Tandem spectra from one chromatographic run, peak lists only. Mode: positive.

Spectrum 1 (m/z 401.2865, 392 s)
[97.103 [18]; 105.032 [45]; 147.054 [18]; 149.058 [121]; 160.990 [25]; 179.001 [23]; 197.014 [32]; 199.042 [35]; 210.023 [16]; 215.023 [99]; 243.151 [17]; 247.115 [18]; 249.156 [48]; 251.146 [17]; 265.138 [18]; 284.041 [18]; 285.137 [19]; 305.172 [18]; 340.237 [17]; 355.216 [19]; 399.306 [19]; 401.287 [999]]

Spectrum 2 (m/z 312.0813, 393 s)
[105.033 [476]; 149.059 [999]; 150.061 [34]; 215.023 [54]]

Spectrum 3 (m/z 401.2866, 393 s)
[105.035 [107]; 123.076 [26]; 133.093 [24]; 147.080 [25]; 149.058 [45]; 157.021 [26]; 160.989 [29]; 161.993 [37]; 178.998 [35]; 200.046 [28]; 215.022 [43]; 216.027 [25]; 227.058 [26]; 231.142 [30]; 246.114 [24]; 247.121 [44]; 249.154 [32]; 265.134 [33]; 282.280 [23]; 320.077 [23]; 353.082 [27]; 401.286 [999]]

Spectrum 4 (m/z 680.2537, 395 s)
[233.078 [132]; 337.104 [490]; 338.105 [87]; 353.097 [114]; 365.134 [999]; 366.138 [228]; 367.139 [39]]

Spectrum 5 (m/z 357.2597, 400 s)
[91.054 [66]; 93.071 [67]; 105.033 [619]; 105.077 [76]; 111.042 [54]; 135.094 [53]; 138.968 [53]; 147.079 [50]; 149.061 [160]; 163.074 [204]; 169.102 [78]; 177.092 [150]; 184.084 [64]; 211.006 [59]; 233.128 [49]; 243.114 [56]; 245.082 [60]; 247.127 [58]; 268.302 [55]; 275.152 [237]; 293.155 [74]; 357.263 [999]]

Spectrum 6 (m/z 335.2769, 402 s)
[105.034 [999]; 106.038 [372]; 107.037 [57]; 108.091 [85]; 119.088 [53]; 134.055 [51]; 149.060 [455]; 150.062 [203]; 159.030 [58]; 161.099 [47]; 175.055 [69]; 214.061 [60]; 215.020 [58]; 219.061 [54]; 231.129 [47]; 248.913 [48]; 279.194 [48]; 284.025 [51]; 292.915 [47]; 318.149 [49]; 333.202 [64]; 333.242 [79]]

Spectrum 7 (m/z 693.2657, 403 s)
[133.084 [29]; 147.078 [26]; 177.110 [31]; 351.118 [618]; 352.121 [165]; 365.084 [21]; 365.134 [999]; 366.138 [207]; 367.136 [41]]

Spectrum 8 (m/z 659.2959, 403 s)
[149.059 [176]; 163.074 [91]; 233.059 [25]; 289.115 [82]; 315.122 [32]; 329.135 [39]; 335.119 [29]; 337.101 [170]; 338.105 [27]; 345.179 [999]; 346.184 [163]; 347.186 [33]; 351.120 [67]]

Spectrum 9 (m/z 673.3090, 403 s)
[133.087 [34]; 149.059 [35]; 163.074 [168]; 164.077 [37]; 289.119 [40]; 345.179 [999]; 346.183 [180]; 351.120 [176]; 352.122 [33]; 365.139 [40]]

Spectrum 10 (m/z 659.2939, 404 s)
[119.048 [25]; 121.063 [29]; 149.060 [181]; 163.073 [67]; 215.045 [23]; 233.052 [27]; 247.203 [55]; 261.146 [27]; 267.132 [20]; 289.117 [64]; 291.233 [21]; 311.145 [23]; 331.183 [21]; 337.102 [187]; 338.105 [35]; 345.179 [999]; 346.182 [197]; 351.117 [100]; 352.117 [28]; 451.237 [29]]

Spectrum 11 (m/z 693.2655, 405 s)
[89.061 [50]; 121.062 [41]; 133.086 [237]; 177.113 [219]; 221.135 [37]; 247.206 [77]; 248.205 [63]; 273.226 [50]; 277.217 [55]; 291.230 [81]; 337.104 [102]; 345.179 [39]; 351.117 [437]; 352.125 [187]; 353.220 [34]; 365.135 [999]; 365.225 [45]; 366.137 [219]; 391.186 [42]; 451.246 [36]; 495.254 [47]; 533.347 [49]]

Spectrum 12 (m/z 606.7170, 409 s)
[89.061 [226]; 121.064 [175]; 133.086 [999]; 144.077 [138]; 165.090 [149]; 166.091 [131]; 175.096 [161]; 177.112 [773]; 188.103 [166]; 210.115 [187]; 221.138 [331]; 239.148 [129]; 247.204 [384]; 265.160 [162]; 273.219 [133]; 283.175 [224]; 291.231 [464]; 292.237 [136]; 337.103 [139]; 407.202 [326]; 451.228 [290]; 495.256 [249]]

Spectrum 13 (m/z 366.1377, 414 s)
[105.034 [489]; 105.068 [78]; 133.009 [73]; 141.053 [94]; 160.993 [118]; 163.074 [259]; 165.076 [169]; 199.158 [103]; 201.083 [79]; 215.018 [174]; 216.019 [94]; 219.012 [125]; 221.063 [90]; 237.020 [91]; 245.120 [75]; 256.055 [90]; 257.097 [105]; 270.142 [90]; 295.131 [82]; 305.184 [87]; 345.196 [90]; 366.142 [999]]

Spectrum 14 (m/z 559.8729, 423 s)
[89.062 [298]; 121.064 [452]; 124.079 [96]; 133.086 [999]; 147.081 [198]; 163.074 [157]; 163.108 [136]; 165.088 [180]; 166.088 [104]; 175.093 [230]; 177.113 [764]; 209.119 [153]; 221.137 [128]; 239.145 [122]; 247.206 [577]; 248.207 [152]; 273.221 [131]; 283.177 [148]; 291.230 [809]; 292.236 [116]; 407.200 [88]; 451.228 [98]]

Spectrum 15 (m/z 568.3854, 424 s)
[89.060 [184]; 121.065 [211]; 131.072 [104]; 133.085 [613]; 147.079 [112]; 149.060 [999]; 150.061 [125]; 165.091 [239]; 177.111 [579]; 178.116 [122]; 193.085 [439]; 209.113 [204]; 221.137 [205]; 247.206 [395]; 283.176 [132]; 291.230 [638]; 292.232 [137]; 335.256 [152]; 341.100 [102]; 407.202 [143]; 451.228 [173]; 495.257 [129]]

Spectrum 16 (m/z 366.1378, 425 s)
[78.042 [49]; 105.034 [558]; 106.037 [116]; 106.053 [59]; 107.045 [136]; 108.040 [54]; 119.005 [58]; 121.089 [53]; 137.125 [45]; 163.078 [276]; 164.081 [69]; 165.073 [44]; 182.995 [66]; 215.021 [39]; 217.007 [36]; 219.015 [107]; 233.026 [59]; 243.099 [405]; 299.069 [45]; 319.052 [51]; 330.695 [50]; 366.137 [999]]

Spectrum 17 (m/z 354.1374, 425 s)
[105.033 [999]; 106.037 [75]; 145.063 [24]; 163.075 [635]; 164.079 [50]; 181.031 [36]; 199.044 [193]; 200.047 [34]; 239.077 [51]; 263.092 [40]; 281.100 [27]; 303.069 [115]; 304.074 [26]; 325.091 [43]; 327.090 [23]; 343.104 [98]; 344.104 [38]]

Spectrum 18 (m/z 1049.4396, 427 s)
[365.132 [24]; 705.328 [23]; 707.290 [999]; 707.379 [29]; 707.551 [22]; 708.293 [500]; 709.296 [192]; 710.297 [31]; 725.300 [134]; 726.305 [77]]

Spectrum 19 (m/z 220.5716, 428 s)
[91.050 [24]; 105.034 [556]; 105.064 [29]; 106.037 [99]; 117.996 [29]; 131.085 [23]; 160.953 [21]; 160.992 [211]; 161.992 [31]; 166.006 [39]; 175.003 [24]; 179.001 [122]; 197.011 [305]; 198.012 [50]; 199.045 [27]; 212.988 [24]; 215.021 [999]; 215.108 [26]; 216.026 [111]; 217.027 [58]; 218.022 [39]]

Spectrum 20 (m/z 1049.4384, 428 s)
[707.291 [999]; 708.293 [345]; 709.298 [134]; 710.290 [21]; 725.301 [193]; 726.309 [67]]

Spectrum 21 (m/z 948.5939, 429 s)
[95.048 [57]; 141.094 [27]; 163.075 [55]; 292.240 [61]; 319.236 [30]; 365.137 [143]; 366.132 [37]; 414.127 [28]; 427.316 [26]; 499.084 [33]; 522.277 [26]; 605.027 [31]; 608.194 [52]; 611.260 [42]; 614.357 [27]; 651.307 [29]; 765.327 [30]; 766.808 [29]; 943.643 [28]; 944.629 [69]; 945.655 [44]; 948.595 [999]]

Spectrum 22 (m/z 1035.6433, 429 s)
[291.231 [53]; 365.137 [85]; 366.136 [36]; 372.220 [30]; 412.129 [32]; 691.311 [704]; 692.318 [441]; 693.312 [348]; 693.408 [46]; 694.317 [138]; 694.394 [31]; 695.318 [51]; 709.325 [353]; 709.807 [32]; 710.326 [187]; 711.321 [155]; 712.325 [65]; 1031.686 [219]; 1032.686 [88]; 1033.620 [36]; 1033.678 [31]; 1035.640 [999]]

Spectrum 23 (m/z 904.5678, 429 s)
[133.085 [29]; 166.092 [27]; 177.112 [64]; 221.138 [42]; 285.194 [22]; 309.159 [27]; 353.225 [26]; 365.136 [91]; 366.150 [29]; 366.327 [27]; 445.116 [29]; 451.178 [33]; 542.232 [57]; 567.363 [28]; 602.755 [25]; 632.763 [29]; 662.772 [57]; 883.589 [34]; 900.593 [29]; 901.538 [24]; 901.624 [37]; 904.565 [999]]

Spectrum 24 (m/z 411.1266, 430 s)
[79.056 [78]; 97.103 [53]; 105.034 [999]; 105.057 [51]; 125.061 [87]; 135.080 [46]; 149.057 [65]; 149.094 [56]; 151.083 [51]; 158.109 [82]; 163.076 [313]; 163.103 [102]; 172.129 [54]; 178.079 [67]; 199.044 [47]; 215.022 [66]; 239.072 [76]; 279.106 [103]; 297.017 [50]; 319.045 [52]; 335.182 [72]; 385.148 [56]]

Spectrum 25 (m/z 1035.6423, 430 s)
[137.095 [34]; 163.077 [34]; 177.111 [52]; 365.131 [133]; 369.187 [39]; 691.315 [458]; 691.399 [35]; 692.325 [238]; 693.321 [124]; 693.416 [45]; 694.317 [125]; 695.328 [59]; 709.320 [291]; 710.322 [138]; 711.328 [49]; 712.318 [63]; 737.250 [34]; 941.116 [40]; 1031.702 [111]; 1032.701 [103]; 1033.638 [36]; 1035.645 [999]]

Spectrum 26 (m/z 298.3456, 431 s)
[97.060 [62]; 105.036 [184]; 105.063 [62]; 120.090 [68]; 121.105 [70]; 133.098 [62]; 158.191 [462]; 160.994 [60]; 161.133 [60]; 179.003 [57]; 179.177 [60]; 181.042 [66]; 184.203 [124]; 186.217 [526]; 187.225 [63]; 199.047 [99]; 200.044 [65]; 201.047 [76]; 203.954 [68]; 221.066 [78]; 239.088 [70]; 298.344 [999]]

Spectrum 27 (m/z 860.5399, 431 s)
[89.062 [35]; 133.087 [38]; 165.088 [50]; 184.075 [21]; 219.119 [23]; 248.208 [24]; 259.112 [28]; 261.223 [20]; 267.151 [22]; 283.179 [21]; 365.125 [38]; 442.258 [20]; 495.249 [21]; 515.174 [20]; 519.327 [39]; 648.385 [21]; 757.393 [21]; 785.411 [21]; 856.590 [38]; 857.527 [49]; 857.582 [20]; 860.540 [999]]

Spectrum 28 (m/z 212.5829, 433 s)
[77.043 [70]; 102.090 [39]; 105.034 [957]; 107.083 [51]; 121.033 [41]; 134.041 [69]; 137.049 [69]; 145.013 [85]; 149.059 [74]; 163.022 [116]; 165.047 [56]; 173.024 [72]; 175.017 [53]; 181.037 [251]; 181.103 [47]; 184.004 [73]; 185.007 [43]; 199.044 [999]; 200.047 [385]; 201.036 [86]; 202.052 [81]; 207.110 [56]]

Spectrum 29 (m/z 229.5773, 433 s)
[105.034 [480]; 109.081 [21]; 124.091 [21]; 134.013 [24]; 141.067 [25]; 151.069 [22]; 160.991 [168]; 161.994 [45]; 163.083 [45]; 167.034 [25]; 172.989 [30]; 178.999 [193]; 187.099 [29]; 189.046 [21]; 197.013 [338]; 199.043 [23]; 202.007 [40]; 205.038 [27]; 214.098 [22]; 215.022 [999]; 216.025 [68]; 217.022 [29]]

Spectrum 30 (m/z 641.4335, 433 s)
[89.061 [172]; 133.087 [663]; 163.076 [300]; 177.112 [577]; 178.119 [128]; 221.137 [135]; 223.150 [84]; 239.152 [85]; 261.219 [310]; 265.168 [117]; 283.172 [179]; 305.246 [315]; 349.265 [142]; 353.213 [87]; 365.133 [583]; 397.255 [92]; 627.467 [109]; 633.415 [114]; 635.408 [85]; 635.920 [95]; 639.296 [116]; 639.408 [999]]

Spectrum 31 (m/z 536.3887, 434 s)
[89.060 [367]; 105.034 [156]; 106.034 [106]; 133.085 [529]; 134.088 [117]; 163.075 [593]; 177.111 [585]; 178.117 [112]; 209.152 [105]; 265.251 [99]; 283.173 [208]; 289.160 [119]; 301.106 [405]; 362.128 [999]; 363.126 [146]; 365.126 [152]; 399.115 [226]; 400.110 [117]; 503.133 [787]; 504.143 [412]; 521.150 [263]; 533.335 [110]]

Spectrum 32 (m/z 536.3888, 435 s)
[89.061 [300]; 105.036 [327]; 133.085 [910]; 163.075 [917]; 175.096 [215]; 176.095 [135]; 177.113 [652]; 221.135 [355]; 227.126 [127]; 232.126 [129]; 265.160 [150]; 283.173 [213]; 301.112 [154]; 354.312 [135]; 362.124 [999]; 363.127 [126]; 365.133 [293]; 415.252 [146]; 503.136 [412]; 505.141 [159]; 521.145 [353]; 533.811 [127]]

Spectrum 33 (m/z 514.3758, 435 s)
[105.035 [263]; 133.087 [999]; 163.078 [354]; 166.089 [92]; 175.095 [95]; 177.113 [467]; 188.103 [140]; 221.135 [107]; 221.165 [99]; 265.168 [173]; 283.178 [177]; 301.111 [136]; 303.121 [97]; 327.199 [175]; 362.125 [294]; 363.125 [149]; 365.132 [89]; 399.109 [105]; 419.227 [83]; 495.377 [155]; 497.339 [89]; 503.141 [249]]

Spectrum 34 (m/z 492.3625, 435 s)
[89.063 [94]; 117.089 [104]; 131.073 [134]; 133.085 [999]; 163.074 [152]; 166.090 [100]; 177.111 [926]; 178.114 [191]; 179.126 [129]; 221.141 [286]; 239.157 [104]; 245.221 [100]; 283.172 [205]; 289.164 [143]; 307.260 [95]; 309.189 [109]; 327.201 [183]; 365.133 [321]; 371.235 [131]; 375.200 [202]; 460.283 [108]; 490.307 [162]]

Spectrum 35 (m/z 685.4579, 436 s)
[133.086 [55]; 177.111 [60]; 305.248 [37]; 341.265 [81]; 343.223 [34]; 365.134 [99]; 366.140 [51]; 367.142 [24]; 683.337 [28]; 683.433 [999]]

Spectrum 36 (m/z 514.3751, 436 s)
[89.060 [253]; 105.031 [102]; 111.072 [110]; 131.070 [95]; 133.085 [999]; 134.090 [102]; 146.092 [96]; 163.078 [138]; 175.091 [100]; 177.110 [720]; 183.206 [135]; 221.142 [133]; 265.161 [97]; 283.172 [214]; 327.202 [115]; 362.127 [212]; 375.193 [107]; 399.114 [110]; 495.389 [156]; 503.135 [186]; 504.141 [130]; 512.333 [104]]

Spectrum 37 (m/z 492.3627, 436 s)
[87.043 [81]; 89.059 [256]; 117.089 [86]; 133.085 [999]; 134.091 [98]; 137.094 [78]; 163.079 [78]; 175.096 [74]; 175.131 [82]; 177.112 [518]; 195.118 [85]; 221.133 [180]; 283.172 [157]; 308.293 [81]; 310.117 [77]; 315.288 [73]; 331.181 [81]; 333.188 [113]; 365.128 [92]; 371.232 [80]; 409.709 [73]; 490.310 [90]]

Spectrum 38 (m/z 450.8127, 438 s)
[89.056 [232]; 111.117 [183]; 133.085 [999]; 150.131 [134]; 177.112 [633]; 221.137 [245]; 239.070 [145]; 239.108 [131]; 239.144 [242]; 241.211 [338]; 283.178 [255]; 289.163 [151]; 303.152 [142]; 333.181 [224]; 342.157 [162]; 385.183 [149]; 397.162 [144]; 400.172 [170]; 403.108 [169]; 428.257 [155]; 433.191 [493]; 437.228 [135]]

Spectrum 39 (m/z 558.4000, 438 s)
[105.033 [101]; 133.086 [690]; 144.076 [95]; 149.060 [422]; 161.114 [67]; 163.074 [999]; 177.111 [413]; 188.103 [68]; 193.085 [171]; 221.113 [74]; 221.138 [262]; 265.162 [114]; 267.176 [76]; 283.174 [239]; 289.158 [60]; 309.191 [86]; 333.184 [68]; 365.159 [356]; 371.224 [156]; 377.205 [98]; 539.314 [59]; 556.448 [60]]

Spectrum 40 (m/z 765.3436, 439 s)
[365.134 [999]; 366.138 [231]; 367.140 [41]; 423.198 [385]; 424.200 [69]]

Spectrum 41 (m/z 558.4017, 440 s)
[89.059 [134]; 105.033 [122]; 133.085 [449]; 134.092 [55]; 149.059 [568]; 163.075 [999]; 166.092 [86]; 177.112 [261]; 183.212 [53]; 189.110 [54]; 193.086 [238]; 221.139 [167]; 227.127 [78]; 239.150 [60]; 271.265 [69]; 307.114 [88]; 327.197 [59]; 337.103 [291]; 365.162 [326]; 369.224 [54]; 371.242 [145]; 397.224 [81]]

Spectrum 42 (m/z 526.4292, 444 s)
[89.060 [183]; 97.103 [61]; 104.108 [94]; 105.036 [97]; 117.090 [52]; 125.000 [71]; 133.085 [320]; 149.060 [313]; 150.059 [54]; 177.110 [182]; 184.073 [999]; 185.076 [68]; 221.133 [66]; 239.145 [76]; 327.200 [217]; 341.303 [81]; 461.273 [55]; 494.312 [99]; 494.816 [63]; 506.348 [52]; 509.397 [94]; 523.327 [57]]

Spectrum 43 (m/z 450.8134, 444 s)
[89.058 [545]; 105.033 [175]; 123.122 [159]; 133.086 [829]; 134.093 [225]; 177.113 [999]; 177.141 [208]; 183.209 [159]; 221.137 [256]; 239.139 [184]; 241.217 [475]; 242.210 [155]; 290.169 [178]; 333.187 [523]; 377.211 [236]; 397.167 [153]; 415.180 [168]; 419.220 [317]; 433.191 [644]; 437.234 [356]; 449.243 [223]; 449.290 [155]]

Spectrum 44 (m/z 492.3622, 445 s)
[87.047 [116]; 89.061 [287]; 117.090 [86]; 127.149 [86]; 133.087 [904]; 134.090 [93]; 166.089 [145]; 175.098 [95]; 177.111 [999]; 219.119 [109]; 221.139 [388]; 241.213 [80]; 265.163 [155]; 283.175 [200]; 309.193 [116]; 315.284 [78]; 316.287 [78]; 333.187 [236]; 375.202 [113]; 464.308 [83]; 481.263 [110]; 489.363 [194]]

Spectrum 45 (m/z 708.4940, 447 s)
[365.134 [470]; 366.139 [111]; 367.144 [26]; 708.493 [999]]

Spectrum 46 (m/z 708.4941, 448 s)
[365.135 [286]; 366.142 [52]; 708.492 [999]]

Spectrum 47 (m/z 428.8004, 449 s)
[89.060 [175]; 102.072 [112]; 117.091 [103]; 133.085 [999]; 134.091 [148]; 175.110 [122]; 177.130 [90]; 216.001 [90]; 221.132 [106]; 251.067 [94]; 263.153 [103]; 301.694 [114]; 324.327 [162]; 331.169 [188]; 333.187 [353]; 375.192 [164]; 377.208 [143]; 393.208 [122]; 399.271 [103]; 406.263 [282]; 407.255 [109]; 419.222 [160]]

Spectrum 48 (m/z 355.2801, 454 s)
[95.088 [75]; 105.035 [110]; 106.970 [74]; 109.100 [113]; 122.061 [97]; 147.094 [76]; 161.063 [71]; 162.124 [77]; 167.086 [70]; 186.038 [80]; 191.078 [135]; 194.100 [74]; 221.156 [77]; 225.096 [84]; 235.122 [90]; 261.115 [147]; 271.090 [73]; 283.169 [74]; 287.134 [80]; 353.210 [135]; 353.265 [96]; 355.278 [999]]

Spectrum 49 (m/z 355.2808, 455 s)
[97.030 [40]; 105.038 [49]; 133.097 [52]; 134.106 [45]; 143.088 [41]; 149.060 [131]; 163.086 [59]; 171.137 [73]; 189.089 [35]; 191.075 [67]; 207.139 [55]; 217.095 [81]; 225.093 [43]; 245.120 [36]; 278.196 [33]; 297.973 [33]; 304.240 [41]; 306.146 [32]; 321.225 [87]; 333.269 [43]; 337.215 [56]; 355.281 [999]]

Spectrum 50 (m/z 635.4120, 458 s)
[103.014 [14]; 125.093 [14]; 233.076 [17]; 267.051 [13]; 295.235 [19]; 319.218 [19]; 323.183 [18]; 325.188 [13]; 337.105 [134]; 338.105 [23]; 365.132 [65]; 435.328 [13]; 439.268 [15]; 496.470 [15]; 547.346 [15]; 575.403 [30]; 591.377 [45]; 592.374 [16]; 632.443 [21]; 633.351 [17]; 633.425 [185]; 635.412 [999]]

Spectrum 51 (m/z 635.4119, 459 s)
[95.082 [12]; 111.117 [10]; 133.098 [12]; 149.026 [11]; 184.073 [12]; 187.149 [11]; 231.121 [11]; 233.079 [12]; 319.137 [12]; 337.102 [158]; 338.103 [15]; 338.211 [10]; 345.227 [11]; 365.141 [16]; 366.136 [11]; 495.439 [11]; 561.337 [11]; 591.379 [30]; 618.593 [11]; 632.415 [43]; 633.420 [221]; 635.412 [999]]

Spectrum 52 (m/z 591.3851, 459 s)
[87.088 [13]; 133.080 [12]; 183.077 [14]; 197.137 [15]; 202.173 [15]; 262.114 [14]; 277.150 [13]; 288.138 [12]; 297.131 [13]; 314.017 [11]; 337.087 [16]; 337.110 [16]; 369.362 [12]; 429.370 [14]; 485.747 [12]; 531.374 [14]; 547.332 [14]; 553.350 [11]; 589.319 [14]; 589.396 [190]; 589.481 [13]; 591.384 [999]]

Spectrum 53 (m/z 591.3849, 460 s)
[105.035 [17]; 123.080 [12]; 145.099 [12]; 188.100 [13]; 215.146 [17]; 241.143 [11]; 261.101 [13]; 277.101 [12]; 283.131 [17]; 288.199 [11]; 337.104 [16]; 355.282 [12]; 406.761 [12]; 459.302 [14]; 470.159 [12]; 531.383 [12]; 547.351 [31]; 548.353 [15]; 576.365 [11]; 588.417 [17]; 589.391 [219]; 591.384 [999]]

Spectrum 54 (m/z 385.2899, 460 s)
[145.016 [72]; 149.059 [60]; 161.070 [62]; 163.050 [56]; 183.079 [82]; 197.007 [58]; 197.051 [61]; 197.129 [54]; 207.057 [166]; 208.028 [74]; 233.069 [174]; 234.088 [59]; 237.024 [55]; 240.108 [65]; 246.985 [63]; 251.077 [57]; 251.097 [80]; 277.090 [56]; 323.219 [54]; 351.252 [54]; 362.231 [60]; 385.290 [999]]

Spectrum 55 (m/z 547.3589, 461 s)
[93.069 [25]; 127.107 [30]; 233.078 [42]; 261.106 [55]; 263.187 [28]; 277.093 [30]; 285.076 [28]; 306.854 [27]; 328.986 [29]; 337.107 [375]; 338.105 [108]; 363.180 [26]; 385.228 [26]; 487.339 [27]; 488.365 [52]; 503.329 [41]; 511.325 [32]; 529.364 [55]; 544.269 [26]; 544.383 [33]; 545.368 [388]; 547.358 [999]]

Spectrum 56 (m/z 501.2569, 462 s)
[158.980 [49]; 215.044 [375]; 233.053 [42]; 289.078 [45]; 297.043 [33]; 327.122 [27]; 343.129 [70]; 345.142 [103]; 371.120 [165]; 372.127 [25]; 389.129 [76]; 399.189 [105]; 400.192 [34]; 401.209 [83]; 402.209 [24]; 427.181 [81]; 443.333 [31]; 445.195 [326]; 446.206 [42]; 485.348 [45]; 499.367 [28]; 501.256 [999]]

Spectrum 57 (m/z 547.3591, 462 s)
[95.086 [22]; 150.060 [26]; 163.078 [22]; 211.099 [21]; 233.076 [21]; 244.184 [23]; 252.077 [34]; 261.113 [43]; 337.103 [321]; 337.338 [23]; 338.107 [52]; 371.279 [21]; 389.249 [27]; 448.257 [24]; 463.194 [20]; 487.354 [71]; 500.412 [22]; 503.327 [24]; 529.367 [26]; 544.208 [23]; 545.363 [388]; 547.358 [999]]

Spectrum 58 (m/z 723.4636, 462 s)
[125.098 [16]; 133.095 [14]; 173.065 [15]; 184.072 [18]; 189.114 [15]; 225.116 [19]; 231.158 [15]; 247.203 [20]; 287.125 [22]; 337.100 [23]; 365.129 [17]; 368.908 [15]; 369.156 [14]; 425.217 [17]; 435.167 [15]; 521.794 [14]; 549.144 [17]; 663.460 [14]; 679.425 [35]; 720.943 [14]; 721.498 [201]; 723.464 [999]]

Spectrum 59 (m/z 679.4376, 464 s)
[109.102 [13]; 133.087 [12]; 184.073 [48]; 189.110 [22]; 275.044 [12]; 275.067 [13]; 325.194 [33]; 337.103 [225]; 338.102 [51]; 355.278 [12]; 365.133 [417]; 366.138 [119]; 367.140 [19]; 433.281 [12]; 438.757 [12]; 445.212 [16]; 536.499 [25]; 537.502 [15]; 538.529 [14]; 635.398 [19]; 677.472 [156]; 679.438 [999]]

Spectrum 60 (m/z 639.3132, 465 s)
[133.086 [43]; 325.196 [999]; 326.200 [178]; 327.204 [37]; 337.103 [756]; 338.107 [155]; 341.173 [57]; 635.413 [31]; 636.414 [100]; 637.412 [88]]

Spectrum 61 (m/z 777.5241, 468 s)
[355.280 [923]; 356.283 [166]; 357.287 [30]; 389.167 [41]; 423.245 [24]; 445.231 [999]; 446.233 [223]; 447.237 [29]]

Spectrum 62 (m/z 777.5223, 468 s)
[355.280 [799]; 356.282 [173]; 357.288 [21]; 389.167 [34]; 445.230 [999]; 446.234 [239]; 447.239 [35]]

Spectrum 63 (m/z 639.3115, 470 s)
[325.197 [999]; 326.200 [165]; 327.199 [34]; 337.103 [796]; 338.105 [179]; 339.111 [41]; 341.168 [22]; 636.413 [28]; 637.425 [21]]

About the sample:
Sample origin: Homo sapiens
Mass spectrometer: maXis
Study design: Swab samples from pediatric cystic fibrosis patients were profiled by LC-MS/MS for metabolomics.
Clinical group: pediatric cystic fibrosis
Method: maXis LC-MS/MS
Data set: Pediatric CF samples
Keywords: Cystic fibrosis, pediatric
